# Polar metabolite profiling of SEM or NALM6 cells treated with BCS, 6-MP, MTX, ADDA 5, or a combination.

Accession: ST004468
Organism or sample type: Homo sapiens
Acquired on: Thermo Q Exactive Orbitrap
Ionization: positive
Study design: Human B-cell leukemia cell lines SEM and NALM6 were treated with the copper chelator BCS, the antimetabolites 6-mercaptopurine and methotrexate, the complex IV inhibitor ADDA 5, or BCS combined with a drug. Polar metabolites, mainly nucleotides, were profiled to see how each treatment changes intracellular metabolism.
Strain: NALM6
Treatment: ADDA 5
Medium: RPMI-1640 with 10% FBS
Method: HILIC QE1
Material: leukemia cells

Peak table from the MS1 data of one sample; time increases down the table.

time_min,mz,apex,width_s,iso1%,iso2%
12.26,168.029,2.9e4,15,-,-
12.26,97.991,2.9e4,39,-,-
12.29,278.086,5.4e4,10,-,-
12.29,258.109,4.3e4,18,-,-
12.29,216.086,3.3e4,16,-,-
12.34,142.086,3.2e4,56,-,-
12.37,334.076,7.1e4,15,-,-
12.37,185.055,3.0e4,71,-,-
12.37,238.997,3.0e4,18,-,-
12.40,124.050,1.4e5,23,-,-
12.40,124.094,1.2e5,23,-,-
12.40,119.085,1.2e5,7,-,-
12.40,162.961,9.0e4,18,-,-
12.40,124.074,5.7e4,8,-,-
12.40,198.017,4.5e4,33,-,-
12.40,139.988,4.4e4,20,-,-
12.40,158.986,3.4e4,25,-,-
12.40,254.969,3.3e4,18,-,-
12.40,157.060,3.2e4,23,-,-
12.43,181.014,2.8e4,35,-,-
12.48,124.101,4.5e4,38,-,-
12.48,180.972,4.3e4,20,-,-
12.48,358.076,3.6e4,15,-,-
12.48,446.094,3.5e4,12,-,-
12.48,119.081,3.1e4,51,-,-
12.51,147.040,1.7e5,7,-,-
12.51,231.097,8.6e4,15,-,-
12.54,124.083,4.8e5,39,-,-
12.54,380.082,1.8e5,16,-,-
12.54,407.042,5.1e4,13,-,-
12.54,386.071,5.0e4,15,-,-
12.54,123.447,3.4e4,12,-,-
12.54,124.731,3.3e4,18,-,-
12.54,317.050,3.3e4,18,-,-
12.54,204.086,2.9e4,18,-,-
12.56,125.084,6.0e5,15,-,-
12.56,363.055,5.4e5,16,15,-
12.56,385.037,3.9e5,16,13,-
12.56,102.055,2.5e5,8,-,-
12.56,408.113,1.4e5,16,18,-
